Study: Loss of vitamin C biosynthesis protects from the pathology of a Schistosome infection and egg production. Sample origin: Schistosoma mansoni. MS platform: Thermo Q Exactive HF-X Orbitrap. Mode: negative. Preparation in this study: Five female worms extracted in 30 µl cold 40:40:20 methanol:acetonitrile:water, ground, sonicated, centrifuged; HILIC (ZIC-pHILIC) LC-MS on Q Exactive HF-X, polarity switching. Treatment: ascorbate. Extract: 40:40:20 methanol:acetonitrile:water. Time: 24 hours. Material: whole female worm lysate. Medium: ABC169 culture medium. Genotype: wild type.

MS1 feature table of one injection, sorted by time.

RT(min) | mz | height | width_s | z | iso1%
2.19 | 103.040 | 1.7e5 | 17 | - | -
2.19 | 194.046 | 1.4e5 | 8 | - | -
2.20 | 135.042 | 5.2e5 | 20 | - | -
2.20 | 315.064 | 1.8e5 | 20 | - | -
2.20 | 207.139 | 1.6e5 | 8 | - | -
2.22 | 372.312 | 4.0e5 | 44 | - | -
2.22 | 738.508 | 2.0e5 | 40 | - | -
2.22 | 243.124 | 1.4e5 | 12 | - | -
2.22 | 158.046 | 1.2e5 | 11 | - | -
2.24 | 329.176 | 1.4e5 | 7 | - | -
2.26 | 340.203 | 1.2e6 | 49 | - | -
2.26 | 748.529 | 4.4e5 | 11 | 1 | 43
2.26 | 341.196 | 3.3e5 | 39 | - | -
2.26 | 441.299 | 2.6e5 | 18 | - | -
2.26 | 400.343 | 2.4e5 | 41 | - | -
2.26 | 272.231 | 2.4e5 | 23 | - | -
2.26 | 365.343 | 2.1e5 | 20 | - | -
2.26 | 896.637 | 2.0e5 | 26 | - | -
2.26 | 199.098 | 1.7e5 | 20 | - | -
2.26 | 381.374 | 1.5e5 | 8 | - | -
2.26 | 750.545 | 1.4e5 | 17 | - | -
2.26 | 244.986 | 1.3e5 | 11 | - | -
2.26 | 533.454 | 1.2e5 | 10 | - | -
2.26 | 213.113 | 1.2e5 | 22 | - | -
2.28 | 317.251 | 6.3e5 | 50 | - | -
2.28 | 255.227 | 5.3e5 | 7 | - | -
2.28 | 292.083 | 4.1e5 | 34 | - | -
2.28 | 327.191 | 1.7e5 | 23 | - | -
2.28 | 294.183 | 1.5e5 | 7 | - | -
2.28 | 817.580 | 1.5e5 | 26 | - | -
2.28 | 71.014 | 1.4e5 | 12 | - | -
2.28 | 277.145 | 1.1e5 | 7 | - | -
2.30 | 112.999 | 3.2e5 | 47 | - | -
2.30 | 337.206 | 2.1e5 | 28 | - | -
2.30 | 117.929 | 2.0e5 | 20 | - | -
2.30 | 282.992 | 1.9e5 | 8 | - | -
2.30 | 280.236 | 1.8e5 | 6 | - | -
2.30 | 91.055 | 1.4e5 | 11 | - | -
2.30 | 109.029 | 1.3e5 | 7 | - | -
2.32 | 172.991 | 7.9e5 | 24 | - | -
2.32 | 158.912 | 4.7e5 | 41 | - | -
2.32 | 236.105 | 3.2e5 | 22 | - | -
2.32 | 94.998 | 2.0e5 | 12 | - | -
2.32 | 121.033 | 1.7e5 | 34 | - | -
2.32 | 155.111 | 1.4e5 | 10 | - | -
2.34 | 114.938 | 1.5e6 | 6 | - | -
2.34 | 466.308 | 2.4e5 | 32 | - | -
2.34 | 266.151 | 2.2e5 | 47 | - | -
2.34 | 120.038 | 1.7e5 | 19 | - | -
2.34 | 137.967 | 1.4e5 | 8 | - | -
2.36 | 143.108 | 2.1e6 | 31 | - | -
2.36 | 120.035 | 6.9e5 | 86 | - | -
2.36 | 847.627 | 2.2e5 | 43 | - | -
2.36 | 313.239 | 1.8e5 | 23 | - | -
2.36 | 157.006 | 1.5e5 | 8 | - | -
2.37 | 130.051 | 1.9e5 | 19 | - | -
2.37 | 130.957 | 1.7e5 | 8 | - | -
2.39 | 120.923 | 1.5e5 | 15 | - | -
2.39 | 77.877 | 1.4e5 | 11 | - | -
2.41 | 249.981 | 1.0e6 | 24 | - | -
2.41 | 151.903 | 9.8e5 | 29 | - | -
2.41 | 184.913 | 4.0e5 | 15 | - | -
2.41 | 136.991 | 3.1e5 | 39 | - | -
2.41 | 793.559 | 2.1e5 | 18 | - | -
2.41 | 93.035 | 1.6e5 | 8 | - | -
2.43 | 114.934 | 1.1e6 | 12 | - | -
2.43 | 182.905 | 5.3e5 | 33 | - | -
2.43 | 372.167 | 4.8e5 | 28 | - | -
2.43 | 398.200 | 4.8e5 | 29 | - | -
2.43 | 117.931 | 4.2e5 | 15 | - | -
2.43 | 447.134 | 2.6e5 | 39 | - | -
2.43 | 103.959 | 2.2e5 | 25 | - | -
2.43 | 409.405 | 1.9e5 | 14 | - | -
2.43 | 127.014 | 1.5e5 | 8 | - | -
2.43 | 337.185 | 1.3e5 | 10 | - | -
2.45 | 265.148 | 1.4e6 | 53 | - | -
2.45 | 370.169 | 1.1e6 | 27 | - | -
2.45 | 211.915 | 4.2e5 | 16 | - | -
2.45 | 345.282 | 3.0e5 | 50 | - | -
2.45 | 102.020 | 2.8e5 | 74 | - | -
2.45 | 346.164 | 2.3e5 | 27 | - | -
2.45 | 144.111 | 2.1e5 | 32 | - | -
2.45 | 109.004 | 1.7e5 | 7 | - | -
2.45 | 870.618 | 1.6e5 | 18 | - | -
2.45 | 250.145 | 1.4e5 | 14 | - | -
2.47 | 297.153 | 2.3e6 | 53 | 1 | 21
2.47 | 83.050 | 1.6e6 | 32 | - | -
2.47 | 326.188 | 1.2e6 | 54 | - | -
2.47 | 309.171 | 1.1e6 | 23 | - | -
2.47 | 293.176 | 7.3e5 | 10 | - | -
2.47 | 794.570 | 4.0e5 | 39 | - | -
2.47 | 255.241 | 3.9e5 | 11 | - | -
2.47 | 792.555 | 3.9e5 | 8 | - | -
2.47 | 153.900 | 3.8e5 | 33 | - | -
2.47 | 225.150 | 2.5e5 | 44 | - | -
2.47 | 158.989 | 1.9e5 | 32 | - | -
2.47 | 179.056 | 1.5e5 | 8 | - | -
2.47 | 173.008 | 1.4e5 | 8 | - | -
2.47 | 213.015 | 1.2e5 | 9 | - | -
2.47 | 203.104 | 1.1e5 | 9 | - | -
2.47 | 380.256 | 1.1e5 | 8 | - | -
2.49 | 209.155 | 1.8e6 | 24 | 1 | 17
2.49 | 116.929 | 1.3e6 | 9 | - | -
2.49 | 116.911 | 9.9e5 | 7 | - | -
2.49 | 85.004 | 5.6e5 | 48 | - | -
2.49 | 255.227 | 4.8e5 | 9 | - | -
2.49 | 184.913 | 4.1e5 | 12 | - | -
2.49 | 893.611 | 2.2e5 | 15 | - | -
2.49 | 184.904 | 2.2e5 | 29 | - | -
2.49 | 71.014 | 1.6e5 | 9 | - | -
2.49 | 101.042 | 1.4e5 | 20 | - | -
2.51 | 253.145 | 2.2e6 | 24 | 1 | 20
2.51 | 248.973 | 9.8e5 | 50 | - | -
2.51 | 122.024 | 4.0e5 | 26 | - | -
2.51 | 179.989 | 3.8e5 | 34 | - | -
2.51 | 307.065 | 3.2e5 | 12 | - | -
2.51 | 183.013 | 2.4e5 | 20 | - | -
2.51 | 792.575 | 2.0e5 | 11 | - | -
2.51 | 132.923 | 1.9e5 | 32 | - | -
2.51 | 90.010 | 1.8e5 | 8 | - | -
2.51 | 191.943 | 1.6e5 | 11 | - | -
2.51 | 109.029 | 1.6e5 | 8 | - | -
2.51 | 355.045 | 1.4e5 | 17 | - | -
2.51 | 255.246 | 1.3e5 | 8 | - | -
2.53 | 117.931 | 5.4e5 | 9 | - | -
2.53 | 72.993 | 3.6e5 | 14 | - | -
2.53 | 292.130 | 1.5e5 | 12 | - | -
2.53 | 299.149 | 1.3e5 | 10 | - | -
2.54 | 127.042 | 5.4e5 | 19 | - | -
2.54 | 183.913 | 2.4e5 | 43 | - | -
2.54 | 191.108 | 1.7e5 | 19 | - | -
2.56 | 766.540 | 5.5e5 | 44 | - | -
2.56 | 236.096 | 4.3e5 | 45 | - | -
2.56 | 400.198 | 2.1e5 | 20 | - | -
2.56 | 750.545 | 1.8e5 | 10 | - | -
2.56 | 87.030 | 1.4e5 | 17 | - | -
2.56 | 294.183 | 1.3e5 | 11 | - | -
2.58 | 182.915 | 7.3e5 | 36 | - | -
2.58 | 140.939 | 6.3e5 | 23 | - | -
2.58 | 189.945 | 4.1e5 | 9 | - | -
2.58 | 207.963 | 4.0e5 | 27 | - | -
2.58 | 176.951 | 2.9e5 | 20 | - | -
2.58 | 371.172 | 2.6e5 | 16 | - | -
2.58 | 239.970 | 2.2e5 | 23 | - | -
2.58 | 123.927 | 2.1e5 | 27 | - | -
2.58 | 239.140 | 2.0e5 | 17 | - | -
2.58 | 282.991 | 1.8e5 | 7 | - | -
2.58 | 138.020 | 1.7e5 | 19 | - | -
2.60 | 114.939 | 1.8e6 | 12 | - | -
2.60 | 116.958 | 1.3e6 | 5 | - | -
2.60 | 116.937 | 6.8e5 | 10 | - | -
2.62 | 88.933 | 3.9e5 | 14 | - | -
2.62 | 767.543 | 2.8e5 | 17 | - | -
2.62 | 147.980 | 2.2e5 | 11 | - | -
2.64 | 236.879 | 2.3e6 | 9 | - | -
2.64 | 296.798 | 1.2e6 | 8 | - | -
2.64 | 216.830 | 1.0e6 | 12 | - | -
2.64 | 130.095 | 6.0e5 | 18 | - | -
2.64 | 303.765 | 5.6e5 | 8 | - | -
2.64 | 240.876 | 4.8e5 | 10 | - | -
2.64 | 88.004 | 4.7e5 | 47 | - | -
2.64 | 155.005 | 3.9e5 | 5 | - | -
2.64 | 301.768 | 3.4e5 | 12 | - | -
2.64 | 353.813 | 3.1e5 | 7 | - | -
2.64 | 225.976 | 2.4e5 | 25 | - | -
2.64 | 218.828 | 2.4e5 | 9 | - | -
2.64 | 351.815 | 1.9e5 | 6 | - | -
2.64 | 229.872 | 1.8e5 | 20 | - | -
2.64 | 77.831 | 1.4e5 | 24 | - | -
2.66 | 127.897 | 2.5e6 | 25 | - | -
2.66 | 188.986 | 2.3e6 | 8 | - | -
2.66 | 214.833 | 2.2e6 | 17 | 3 | 25
2.66 | 292.802 | 2.0e6 | 7 | - | -
2.66 | 238.878 | 1.9e6 | 11 | - | -
2.66 | 116.911 | 1.6e6 | 14 | - | -
2.66 | 115.933 | 1.5e6 | 20 | - | -
2.66 | 259.109 | 1.3e6 | 17 | 1 | 20
2.66 | 262.882 | 1.2e6 | 9 | - | -
2.66 | 209.916 | 1.2e6 | 18 | - | -
2.66 | 277.123 | 1.1e6 | 7 | - | -
2.66 | 264.881 | 1.1e6 | 17 | - | -
2.66 | 112.986 | 1.0e6 | 17 | - | -
2.66 | 344.166 | 5.9e5 | 31 | - | -
2.66 | 129.094 | 4.9e5 | 6 | - | -
2.66 | 722.513 | 4.8e5 | 54 | - | -
2.66 | 383.732 | 4.4e5 | 6 | - | -
2.66 | 327.810 | 4.3e5 | 7 | - | -
2.66 | 325.812 | 2.9e5 | 11 | - | -
2.66 | 761.582 | 2.9e5 | 9 | - | -
2.66 | 411.323 | 2.8e5 | 6 | - | -
2.66 | 90.931 | 2.8e5 | 8 | - | -
2.66 | 329.808 | 2.5e5 | 8 | - | -
2.66 | 116.926 | 2.4e5 | 8 | - | -
2.66 | 266.879 | 2.2e5 | 24 | - | -
2.66 | 358.296 | 2.0e5 | 5 | - | -
2.66 | 762.508 | 1.9e5 | 8 | - | -
2.68 | 212.835 | 2.5e6 | 17 | - | -
2.68 | 298.943 | 1.9e6 | 7 | - | -
2.68 | 105.955 | 1.5e6 | 25 | - | -
2.68 | 273.127 | 1.2e6 | 14 | 2 | 21
2.68 | 117.931 | 7.1e5 | 6 | - | -
2.68 | 217.014 | 6.0e5 | 7 | - | -
2.68 | 251.979 | 5.0e5 | 24 | - | -
2.68 | 79.957 | 4.2e5 | 9 | - | -
2.68 | 759.566 | 4.1e5 | 11 | - | -
2.68 | 325.166 | 3.6e5 | 10 | - | -
2.68 | 372.197 | 2.5e5 | 36 | - | -
2.68 | 305.764 | 2.3e5 | 12 | - | -
2.70 | 238.109 | 1.4e6 | 9 | 1 | 15
2.70 | 196.011 | 1.3e6 | 7 | - | -
2.70 | 179.071 | 6.2e5 | 7 | - | -
2.70 | 278.115 | 5.9e5 | 6 | - | -
2.70 | 241.108 | 3.7e5 | 7 | - | -
2.70 | 308.187 | 3.6e5 | 5 | - | -
2.70 | 142.938 | 2.2e5 | 28 | - | -
2.71 | 159.103 | 2.3e6 | 5 | - | -
2.71 | 215.093 | 2.2e6 | 5 | - | -
2.71 | 327.181 | 1.8e6 | 6 | - | -
2.71 | 117.035 | 1.7e6 | 6 | - | -
2.71 | 151.040 | 1.6e6 | 8 | - | -
2.71 | 282.208 | 1.6e6 | 7 | - | -
2.71 | 343.140 | 1.5e6 | 5 | - | -
2.71 | 201.113 | 1.4e6 | 6 | - | -
2.71 | 608.393 | 1.3e6 | 6 | 1 | 35
2.71 | 167.071 | 1.3e6 | 7 | - | -
2.71 | 221.082 | 1.2e6 | 5 | - | -
2.71 | 247.109 | 1.2e6 | 5 | - | -
2.71 | 153.092 | 1.1e6 | 5 | - | -
2.71 | 213.964 | 1.1e6 | 7 | - | -
2.71 | 227.129 | 1.1e6 | 8 | - | -
2.71 | 199.134 | 9.6e5 | 3 | - | -
2.71 | 177.092 | 8.3e5 | 5 | - | -
2.71 | 225.434 | 7.7e5 | 8 | - | -
2.71 | 200.093 | 7.3e5 | 3 | - | -
2.71 | 183.103 | 6.4e5 | 6 | - | -
2.71 | 213.113 | 5.7e5 | 7 | - | -
2.71 | 229.108 | 5.7e5 | 5 | - | -
2.71 | 211.098 | 4.3e5 | 8 | - | -
2.71 | 558.334 | 3.7e5 | 5 | - | -
2.71 | 97.066 | 3.2e5 | 36 | - | -
2.71 | 197.118 | 2.5e5 | 10 | - | -
2.73 | 307.112 | 2.8e6 | 6 | 1 | 20
2.73 | 580.362 | 2.4e6 | 6 | 1 | 29
2.73 | 279.081 | 2.4e6 | 3 | - | -
2.73 | 315.082 | 2.2e6 | 3 | - | -
2.73 | 281.060 | 2.2e6 | 5 | - | -
2.73 | 141.092 | 2.0e6 | 6 | - | -
2.73 | 107.050 | 2.0e6 | 32 | - | -
2.73 | 242.176 | 2.0e6 | 3 | - | -
2.73 | 134.036 | 1.9e6 | 7 | - | -
2.73 | 181.992 | 1.9e6 | 5 | - | -
2.73 | 79.958 | 1.8e6 | 3 | - | -
2.73 | 159.066 | 1.7e6 | 6 | - | -
2.73 | 173.082 | 1.7e6 | 5 | - | -
2.73 | 179.035 | 1.7e6 | 6 | - | -
2.73 | 87.009 | 1.6e6 | 9 | - | -
2.73 | 140.952 | 1.6e6 | 3 | - | -
2.73 | 187.134 | 1.6e6 | 5 | - | -
2.73 | 203.093 | 1.6e6 | 8 | - | -
2.73 | 172.062 | 1.6e6 | 3 | - | -
2.73 | 309.062 | 1.5e6 | 3 | - | -
2.73 | 883.535 | 1.5e6 | 5 | 1 | 40
2.73 | 332.174 | 1.4e6 | 6 | - | -
2.73 | 261.128 | 1.4e6 | 5 | - | -
2.73 | 154.087 | 1.3e6 | 5 | - | -
2.73 | 162.903 | 1.3e6 | 5 | - | -
2.73 | 229.156 | 1.3e6 | 14 | - | -
2.73 | 169.087 | 1.3e6 | 6 | - | -
2.73 | 269.104 | 1.1e6 | 5 | - | -
2.73 | 161.061 | 1.1e6 | 3 | - | -
2.73 | 175.098 | 1.0e6 | 3 | - | -
2.73 | 498.289 | 1.0e6 | 6 | - | -
2.73 | 213.054 | 9.9e5 | 6 | - | -
2.73 | 95.025 | 9.5e5 | 7 | - | -
2.73 | 223.978 | 9.3e5 | 18 | - | -
2.73 | 366.081 | 9.2e5 | 6 | - | -
2.73 | 155.071 | 9.0e5 | 5 | - | -
2.73 | 237.125 | 8.4e5 | 9 | - | -
2.73 | 157.051 | 8.4e5 | 14 | - | -
2.73 | 215.006 | 8.2e5 | 3 | - | -
2.73 | 602.346 | 7.9e5 | 6 | - | -
2.73 | 578.346 | 7.7e5 | 5 | - | -
2.73 | 530.302 | 7.6e5 | 5 | - | -
2.73 | 263.140 | 7.1e5 | 3 | - | -
2.73 | 96.960 | 6.9e5 | 6 | - | -
2.73 | 534.356 | 6.8e5 | 7 | - | -
2.73 | 194.082 | 6.8e5 | 5 | - | -
2.73 | 229.145 | 6.5e5 | 3 | - | -
2.73 | 256.086 | 6.5e5 | 7 | - | -
2.73 | 203.129 | 6.5e5 | 5 | - | -
2.73 | 240.161 | 6.4e5 | 5 | - | -
2.73 | 125.061 | 6.2e5 | 6 | - | -
2.73 | 217.108 | 6.2e5 | 6 | - | -
2.73 | 606.378 | 6.1e5 | 5 | - | -
2.73 | 116.025 | 5.9e5 | 5 | - | -
2.73 | 163.040 | 5.7e5 | 3 | - | -
2.73 | 208.986 | 5.6e5 | 6 | - | -
2.73 | 115.004 | 5.5e5 | 6 | - | -
2.73 | 111.009 | 5.1e5 | 27 | - | -
2.73 | 183.066 | 5.0e5 | 5 | - | -
2.73 | 610.410 | 4.8e5 | 6 | - | -
2.73 | 141.056 | 4.2e5 | 14 | - | -
2.73 | 261.088 | 4.1e5 | 8 | - | -
2.73 | 568.362 | 3.7e5 | 5 | - | -
2.73 | 175.061 | 2.9e5 | 41 | - | -
2.73 | 494.362 | 2.6e5 | 7 | - | -
2.75 | 528.309 | 2.8e6 | 5 | - | -
2.75 | 450.299 | 2.2e6 | 3 | - | -
2.75 | 131.071 | 2.2e6 | 18 | - | -
2.75 | 857.520 | 2.1e6 | 5 | 1 | 56
2.75 | 861.551 | 2.1e6 | 5 | 1 | 35
2.75 | 462.177 | 1.7e6 | 5 | - | -
2.75 | 159.030 | 1.7e6 | 23 | - | -
2.75 | 863.567 | 1.3e6 | 5 | - | -
2.75 | 504.309 | 1.3e6 | 6 | - | -
2.75 | 658.409 | 1.2e6 | 6 | 1 | 43
2.75 | 500.278 | 1.0e6 | 5 | - | -
2.75 | 909.550 | 1.0e6 | 5 | - | -
2.75 | 243.078 | 9.8e5 | 6 | - | -
2.75 | 409.236 | 9.6e5 | 7 | - | -
2.75 | 492.346 | 8.6e5 | 5 | - | -
2.75 | 181.054 | 8.4e5 | 3 | - | -
2.75 | 466.330 | 8.3e5 | 6 | - | -
2.75 | 248.084 | 8.0e5 | 9 | - | -
2.75 | 299.114 | 7.6e5 | 6 | - | -
2.75 | 201.077 | 6.5e5 | 10 | - | -
2.75 | 227.093 | 6.3e5 | 6 | - | -
2.75 | 494.325 | 5.9e5 | 5 | - | -
2.75 | 556.326 | 5.7e5 | 8 | - | -
2.75 | 519.149 | 5.7e5 | 7 | - | -
2.75 | 584.357 | 5.3e5 | 6 | - | -
2.75 | 911.565 | 5.0e5 | 9 | - | -
2.75 | 532.341 | 4.9e5 | 5 | - | -
2.75 | 160.061 | 4.8e5 | 44 | - | -
2.75 | 254.080 | 4.2e5 | 9 | - | -
2.75 | 164.035 | 4.1e5 | 5 | - | -
2.75 | 463.283 | 3.3e5 | 9 | - | -
2.75 | 300.492 | 2.9e5 | 27 | - | -
2.77 | 619.289 | 2.6e6 | 8 | 1 | 29
2.77 | 810.530 | 2.3e6 | 9 | - | -
2.77 | 836.546 | 2.1e6 | 8 | 1 | 52
2.77 | 835.534 | 1.4e6 | 6 | - | -
2.77 | 625.336 | 1.3e6 | 10 | - | -
2.77 | 422.268 | 1.3e6 | 5 | - | -
2.77 | 834.529 | 1.2e6 | 9 | - | -
2.77 | 206.082 | 1.0e6 | 6 | - | -
2.77 | 226.120 | 9.8e5 | 7 | - | -
2.77 | 438.299 | 9.7e5 | 6 | - | -
2.77 | 647.320 | 9.7e5 | 6 | - | -
2.77 | 485.249 | 4.3e5 | 5 | - | -
2.77 | 165.056 | 4.0e5 | 17 | - | -
2.77 | 236.093 | 3.5e5 | 10 | - | -
2.77 | 275.104 | 3.5e5 | 12 | - | -
2.77 | 643.289 | 3.2e5 | 6 | - | -
2.77 | 197.063 | 3.1e5 | 5 | - | -
2.77 | 173.093 | 2.9e5 | 28 | - | -
2.77 | 645.305 | 2.9e5 | 6 | - | -
2.79 | 241.083 | 1.2e6 | 7 | - | -
2.79 | 125.036 | 1.1e6 | 8 | - | -
2.79 | 435.252 | 4.9e5 | 14 | - | -
2.79 | 820.550 | 4.0e5 | 7 | - | -
2.79 | 742.467 | 3.7e5 | 7 | - | -
2.79 | 823.569 | 3.2e5 | 6 | - | -
2.81 | 155.005 | 5.6e5 | 36 | - | -
2.81 | 96.977 | 4.3e5 | 7 | - | -
2.81 | 94.997 | 3.2e5 | 15 | - | -
2.81 | 377.136 | 3.1e5 | 6 | - | -
2.81 | 277.060 | 3.1e5 | 5 | - | -
2.81 | 179.989 | 2.4e5 | 33 | - | -
2.81 | 136.040 | 2.0e5 | 12 | - | -
2.81 | 77.830 | 1.4e5 | 8 | - | -
2.83 | 179.093 | 5.1e5 | 16 | - | -
2.83 | 153.067 | 3.4e5 | 11 | - | -
2.83 | 156.005 | 2.5e5 | 27 | - | -
2.83 | 239.060 | 2.1e5 | 39 | - | -
2.83 | 325.311 | 1.8e5 | 18 | - | -
2.85 | 135.074 | 2.4e6 | 5 | - | -
2.85 | 508.304 | 5.4e5 | 10 | - | -
2.85 | 203.104 | 3.2e5 | 36 | - | -
2.85 | 169.017 | 2.2e5 | 33 | - | -
2.85 | 282.252 | 2.1e5 | 43 | - | -
2.85 | 158.046 | 1.9e5 | 14 | - | -
2.85 | 154.966 | 1.4e5 | 15 | - | -
2.87 | 126.017 | 8.5e5 | 121 | - | -
2.87 | 119.071 | 4.5e5 | 14 | - | -
2.87 | 196.065 | 4.2e5 | 22 | - | -
2.87 | 72.993 | 3.4e5 | 10 | - | -
2.87 | 165.041 | 1.7e5 | 12 | - | -
2.87 | 87.060 | 1.6e5 | 45 | - | -
2.87 | 820.571 | 1.4e5 | 11 | - | -
2.88 | 249.136 | 9.4e5 | 16 | 1 | 15
2.88 | 83.025 | 4.3e5 | 7 | - | -
2.88 | 219.107 | 2.9e5 | 35 | - | -
2.88 | 167.020 | 2.7e5 | 33 | - | -
2.88 | 337.236 | 1.5e5 | 7 | - | -
2.90 | 132.868 | 7.6e5 | 5 | - | -
2.90 | 134.865 | 4.4e5 | 3 | - | -
2.90 | 156.998 | 3.7e5 | 19 | - | -
2.90 | 79.957 | 3.5e5 | 14 | - | -
2.90 | 164.072 | 3.1e5 | 52 | - | -
